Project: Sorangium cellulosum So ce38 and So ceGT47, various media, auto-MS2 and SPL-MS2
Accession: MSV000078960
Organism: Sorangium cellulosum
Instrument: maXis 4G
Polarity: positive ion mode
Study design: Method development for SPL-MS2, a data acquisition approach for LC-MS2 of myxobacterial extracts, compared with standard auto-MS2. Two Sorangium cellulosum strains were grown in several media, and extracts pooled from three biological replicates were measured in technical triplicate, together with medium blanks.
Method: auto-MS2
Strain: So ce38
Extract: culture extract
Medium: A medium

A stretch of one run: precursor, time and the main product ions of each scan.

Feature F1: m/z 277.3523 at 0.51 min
239.1031 267
261.0757 999
262.0792 189

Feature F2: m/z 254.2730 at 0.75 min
166.1334 72
167.1175 320
168.1229 68
194.1291 262
195.1127 999
196.1166 120
212.1395 52
237.1344 120

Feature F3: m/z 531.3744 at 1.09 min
152.0568 212
266.0888 999
267.0904 140
268.0930 51
415.1266 48

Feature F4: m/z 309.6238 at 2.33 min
163.0510 55
173.1300 71
177.1034 93
187.1088 43
204.1343 111
205.0977 999
206.1002 132

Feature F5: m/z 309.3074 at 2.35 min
163.0504 43
173.1283 77
177.0656 43
177.1018 112
187.1065 55
204.1349 147
205.0977 999
206.0994 88

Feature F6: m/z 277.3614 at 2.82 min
208.1455 49
213.1236 999
214.1278 75
226.1549 49
254.1496 146

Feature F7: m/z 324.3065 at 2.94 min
163.0497 96
177.1016 106
205.0969 999
206.1014 158

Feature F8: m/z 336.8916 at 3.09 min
163.0489 52
177.1027 72
205.0968 999
206.1003 161
223.1071 100
224.1104 72
233.1652 77
308.6882 52
331.7005 68

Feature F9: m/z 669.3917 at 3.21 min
213.1599 85
226.1185 260
261.1190 85
315.6958 55
341.1443 105
358.1717 999
359.1735 224
457.2390 116
669.3923 68

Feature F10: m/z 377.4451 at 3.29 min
198.0665 71
200.0822 45
243.0882 999
244.0912 184
359.1340 83

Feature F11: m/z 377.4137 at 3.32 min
172.0867 42
198.0650 42
200.0816 53
243.0876 999
244.0907 140
328.7078 54
329.2095 44
359.1339 88

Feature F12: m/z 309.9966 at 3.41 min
163.0515 68
177.1023 189
178.1026 50
205.0971 999
206.1007 203

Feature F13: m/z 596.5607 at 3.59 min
155.0820 112
214.1177 144
230.1130 260
240.1717 249
268.1649 999
269.1677 109
329.1803 130
337.1859 155
339.2381 510
340.2410 109
365.1839 116
367.2345 310
368.2365 123
382.2075 161
436.2545 150
453.2812 123
464.2480 226
481.2757 371

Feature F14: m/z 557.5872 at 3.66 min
147.0776 71
185.1275 42
199.1803 466
201.0876 97
215.1370 46
218.1134 493
219.1160 68
227.1753 999
228.1791 152
244.1271 42
298.2113 109
331.1978 295
332.1992 58
340.2579 293
383.3027 83
411.2934 75
444.2823 51

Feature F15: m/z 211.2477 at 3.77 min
154.0744 203
183.1500 999
209.1288 283

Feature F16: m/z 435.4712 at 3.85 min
171.1496 107
189.1235 329
199.1441 46
219.1491 999
220.1518 243
247.1443 445
248.1471 68

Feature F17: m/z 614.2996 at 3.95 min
185.1650 324
213.1597 545
216.0982 666
241.0814 255
258.1079 643
259.0931 616
276.1196 505
295.1400 332
311.1717 235
313.1503 999
329.1812 515
384.2228 259
410.2387 450
412.2187 504
428.2489 881
429.2470 231
540.2767 240
541.3328 672

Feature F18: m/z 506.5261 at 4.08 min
161.0926 54
171.1129 158
219.1498 766
220.1532 196
247.1446 999
248.1466 277
260.1612 126
261.1616 41
273.1592 53
286.1763 42
346.2117 418
348.2144 40
417.2544 67

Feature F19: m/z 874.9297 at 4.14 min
213.1599 387
296.1967 328
314.2071 999
330.1659 408
395.2651 625
413.2744 450
429.2339 411
444.2101 522
462.2161 566
542.3165 581
557.2912 443
561.2853 430
638.3489 296
656.3596 632
662.3358 417
751.4343 376
769.4439 901
770.4473 349

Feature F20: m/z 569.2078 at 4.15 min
199.1083 120
227.1030 216
257.1244 355
259.0920 101
356.1443 378
358.1605 152
367.1723 149
368.1556 126
385.1821 137
417.2104 111
427.2194 101
455.2122 316
467.7345 249
468.2341 139
476.7395 999
477.2413 456
477.7423 189
498.2659 126

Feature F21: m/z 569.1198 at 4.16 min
199.1081 137
227.1026 243
239.1132 102
257.1245 289
259.0924 100
356.1445 357
357.1478 92
358.1594 91
367.1721 84
368.1562 109
385.1817 164
417.2114 96
455.2119 310
467.7336 231
476.7394 999
477.2409 576
477.7420 230
498.2644 112

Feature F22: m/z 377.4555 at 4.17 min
159.1137 72
187.1083 97
201.1229 52
213.1233 999
214.1264 128
226.1503 53
238.0766 59
239.1129 55
242.1865 84
254.1497 127
282.1801 64
300.1906 70
341.2187 89
342.2204 67

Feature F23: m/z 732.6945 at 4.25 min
199.1803 129
227.1744 454
288.1541 118
314.2066 106
316.1496 509
399.1841 111
401.2390 127
417.1961 218
429.2329 999
430.2353 249
506.2433 132
512.2673 103
514.3220 306
515.3271 110
542.3192 443
543.3167 156
625.3519 156
643.3643 166

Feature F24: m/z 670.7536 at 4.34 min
199.1070 66
199.1803 97
227.1756 314
228.1781 41
274.1398 999
275.1424 154
298.2123 804
299.2152 130
369.2856 143
370.2875 46
373.2070 78
397.2802 220
398.2831 46

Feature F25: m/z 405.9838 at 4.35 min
159.1116 79
171.1119 94
187.1075 204
213.1238 999
214.1263 207
240.1350 152
242.1859 161
243.1874 76
254.1500 62
259.1538 46
274.1387 153
298.2122 99
300.1911 103
311.2058 62
323.2051 53
341.2184 158
342.2184 57
397.2772 71

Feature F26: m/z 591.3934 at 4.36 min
185.1287 73
242.1133 58
260.1243 999
261.1271 120
332.1966 41
407.1912 224

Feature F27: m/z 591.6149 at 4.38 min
185.1285 58
242.1144 56
245.1291 46
260.1245 999
261.1270 120
332.1960 47
405.7564 40
407.1913 220
408.1939 56

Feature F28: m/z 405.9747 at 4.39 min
159.1121 54
171.1137 81
187.1083 88
213.1234 999
214.1272 98
226.1572 51
240.1343 102
242.1867 150
243.1905 50
254.1486 111
258.1446 73
260.1245 56
341.2160 117

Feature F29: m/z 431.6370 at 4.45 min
185.1288 65
200.1035 66
201.0868 95
224.1027 236
242.1143 249
267.1458 64
271.0599 999
272.0621 178
285.1547 92
295.1407 149
311.1468 69
313.1494 257
330.1762 95
359.1558 57
374.8683 95
375.2007 120
389.1776 59
398.2371 63

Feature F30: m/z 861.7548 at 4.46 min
218.1157 48
313.1518 73
330.1751 60
352.1681 50
396.1864 61
441.2094 115
460.2154 60
461.2209 52
513.2324 94
530.2558 999
531.2558 231
573.2953 47
588.2783 68
644.3347 126
677.3229 251
678.3242 97
772.3917 98
773.4017 72

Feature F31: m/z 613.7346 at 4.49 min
199.1808 129
200.1843 46
217.1186 573
218.1220 82
227.1752 474
228.1784 85
284.1960 45
298.2119 999
299.2149 200
316.1859 74
369.2845 194
370.2860 50
397.2804 226
398.2830 74

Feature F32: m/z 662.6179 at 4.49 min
185.1285 51
234.1088 42
242.1131 86
298.2102 50
313.1493 112
331.1604 999
332.1631 200
332.1945 63
478.2277 249
479.2296 66

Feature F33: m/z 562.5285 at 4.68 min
172.1088 42
187.1077 999
188.1121 84
201.1233 121
217.1356 87
229.1180 361
229.1557 51
230.1218 71
245.1276 92
246.1361 43
263.1387 52
319.1756 61
330.1789 77
334.1382 46
334.1750 373
335.1797 83
376.1860 77
388.1479 60

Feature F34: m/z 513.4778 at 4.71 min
199.1819 81
203.1383 317
204.1426 67
215.1396 79
217.1959 61
227.1755 259
228.1776 70
249.1608 151
277.1555 117
283.1433 999
284.1471 266
284.1937 66
286.1750 73
298.2129 380
299.2170 73
311.1381 410
312.1422 88
472.2650 77

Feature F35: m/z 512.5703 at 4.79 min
171.1131 41
185.1271 46
199.1807 381
215.1386 58
227.1754 839
228.1798 111
284.1971 61
298.2125 999
299.2159 169
369.2854 108
397.2806 63
398.2810 42

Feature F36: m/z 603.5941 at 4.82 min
169.0977 41
219.1493 146
220.1517 50
244.1288 999
245.1317 168
247.1437 417
248.1463 42
282.1814 64
357.2119 122
360.2281 89
580.2875 44
595.2919 40

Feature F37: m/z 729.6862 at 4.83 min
197.1273 185
256.1292 242
276.1339 156
277.1383 134
298.1769 220
327.2024 284
355.1975 999
356.1998 168
398.2391 154
426.2335 643
426.2694 519
454.2643 716
455.2686 175
497.3040 165
525.3027 580
526.3036 192
630.3226 516
631.3271 141

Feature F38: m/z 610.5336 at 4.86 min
191.1185 41
199.1081 145
227.1026 453
228.1064 60
277.1174 185
295.1280 106
350.1692 47
374.1716 65
392.1808 999
393.1836 196
394.1864 48
463.2188 68

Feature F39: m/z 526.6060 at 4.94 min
191.1177 346
199.1075 242
201.0874 167
219.1125 117
227.1026 739
242.1855 118
249.1230 126
277.1181 191
347.1922 393
372.6987 241
374.1701 776
375.1747 152
417.2228 999
417.7243 379
460.2742 121
487.2543 128
488.2568 91
518.2976 138

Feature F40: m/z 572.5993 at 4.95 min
213.1236 999
214.1264 119
233.1649 235
261.1598 235
312.1915 66
360.2281 41

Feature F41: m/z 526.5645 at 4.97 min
191.1181 283
199.1077 261
201.0863 183
219.1121 216
227.1023 729
228.1066 204
242.1859 213
249.1229 190
277.1179 232
347.1922 552
372.6994 254
374.1691 921
375.1748 273
381.7070 200
417.2224 999
417.7234 548
418.2244 265
427.2604 200

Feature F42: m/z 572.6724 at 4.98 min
213.1237 999
214.1267 138
233.1651 248
261.1599 255
262.1633 51
312.1918 57

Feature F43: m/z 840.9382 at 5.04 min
227.1755 76
298.2121 396
299.2156 73
327.2016 56
355.1964 152
356.1998 44
369.2839 70
397.2799 109
426.2332 52
444.2444 999
445.2475 247
446.2493 53
543.3115 114
652.4014 42
751.4686 99

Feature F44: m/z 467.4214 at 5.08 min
177.1013 76
205.0970 152
207.0798 387
233.1647 999
234.1672 155
261.1593 294
262.1635 87
318.1821 107
354.1477 363
355.1497 71
356.2277 63
364.1313 69
378.2390 65
408.7319 100
413.8476 63
429.2372 171
429.7357 67
447.2593 107

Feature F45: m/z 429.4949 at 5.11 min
185.1033 287
195.1127 151
209.1390 113
212.1384 151
213.1227 814
217.1333 999
218.1357 203
237.1343 256
245.1289 336
246.1313 136
254.1602 846
255.1634 214
352.1976 177
369.2228 459
384.1996 152
401.2276 266
402.2289 125
408.7347 103

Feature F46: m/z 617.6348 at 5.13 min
169.0961 66
213.1237 104
219.1490 163
220.1556 63
229.1547 53
233.1291 105
247.1438 338
248.1485 67
258.1447 999
259.1492 100
261.1214 91
294.1799 68
360.2255 62
368.1595 53
371.2270 182
429.2384 61
457.2768 58
465.2137 134

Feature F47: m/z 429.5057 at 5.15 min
185.1029 231
194.1257 119
195.1142 102
212.1378 104
213.1238 640
214.1253 164
217.1337 768
218.1357 185
237.1342 234
245.1275 248
254.1615 999
255.1635 121
272.1705 128
352.1993 155
369.2228 308
370.2283 126
373.2308 84
401.2287 441

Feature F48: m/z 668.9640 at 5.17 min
177.1013 66
199.1082 91
205.0961 156
206.0998 58
227.1029 302
228.1039 65
243.1311 42
245.1130 50
276.1353 93
277.1181 159
295.1297 159
298.1412 43
374.1663 72
392.1810 999
393.1845 282
402.6981 43
463.2177 180
464.2170 44

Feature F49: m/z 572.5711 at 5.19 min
213.1236 999
214.1263 124
233.1649 253
261.1596 217
262.1633 46
312.1918 47

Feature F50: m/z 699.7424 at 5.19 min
185.1282 141
227.1028 135
356.1447 181
455.2134 143
467.7333 130
518.2337 140
527.2683 120
536.2737 944
536.7755 503
537.2764 212
598.7863 155
599.2836 138
607.2944 999
607.7967 687
608.2985 261
609.8084 304
610.3085 195
646.2927 85

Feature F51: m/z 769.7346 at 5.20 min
199.1084 58
227.1747 172
276.1536 43
298.2123 469
299.2149 92
355.1981 63
369.2857 97
373.2073 999
374.2110 219
397.2801 121
398.2815 53
472.2745 102
536.2733 66
536.7740 41
543.3090 63
607.2943 131
607.7964 71
609.8071 71

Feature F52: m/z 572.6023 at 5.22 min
213.1236 999
214.1266 118
233.1649 191
261.1593 237
262.1630 52
312.1916 88
554.7853 46

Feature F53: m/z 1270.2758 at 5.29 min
163.0601 94
259.0807 118
295.1014 159
321.0807 108
339.0918 125
421.3452 527
422.3480 170
423.3573 90
439.3561 999
440.3592 410
457.3662 562
458.3696 153
571.3965 110
597.3768 135
615.3873 182
616.3903 86
633.3983 177
651.4084 99

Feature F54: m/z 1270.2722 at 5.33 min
259.0820 107
295.1024 209
321.0812 160
325.1121 102
339.0904 141
421.3451 466
422.3480 175
439.3560 999
440.3583 351
457.3660 592
458.3698 158
571.3970 128
589.4089 95
597.3762 117
615.3881 197
633.3974 146
634.4022 98
651.4084 111

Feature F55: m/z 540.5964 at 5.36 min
185.1650 244
199.1440 50
199.1808 75
213.1599 999
214.1624 147
215.1389 55
227.1754 336
229.1541 197
312.2276 857
313.2303 109
326.2436 257
327.2451 61
397.3159 68
425.3124 98
426.3124 60

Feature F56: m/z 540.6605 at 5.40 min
185.1646 244
199.1447 54
199.1806 134
213.1597 999
214.1624 127
227.1753 415
228.1780 80
229.1541 253
267.2053 44
281.2217 44
312.2279 805
313.2298 183
326.2431 300
327.2449 85
397.3156 91
415.7421 55
425.3089 72
426.3117 61

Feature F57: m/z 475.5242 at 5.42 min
219.1491 280
220.1530 48
229.1545 999
230.1583 168
245.1281 48
247.1433 97
248.1463 69
360.2222 41
376.2226 90

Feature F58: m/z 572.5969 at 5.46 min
197.1285 43
213.1234 999
214.1262 119
233.1649 236
247.1137 44
261.1593 301
262.1609 89
312.1922 58
360.2267 44

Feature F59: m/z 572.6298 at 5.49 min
213.1234 999
214.1259 270
233.1651 241
234.1691 55
245.1268 51
261.1588 393
262.1634 63
312.1907 68
360.2194 74

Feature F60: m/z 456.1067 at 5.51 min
185.1637 45
199.1806 794
200.1846 107
213.1602 53
227.1755 999
228.1780 139
229.1548 311
231.1701 262
232.1738 45
340.2578 43
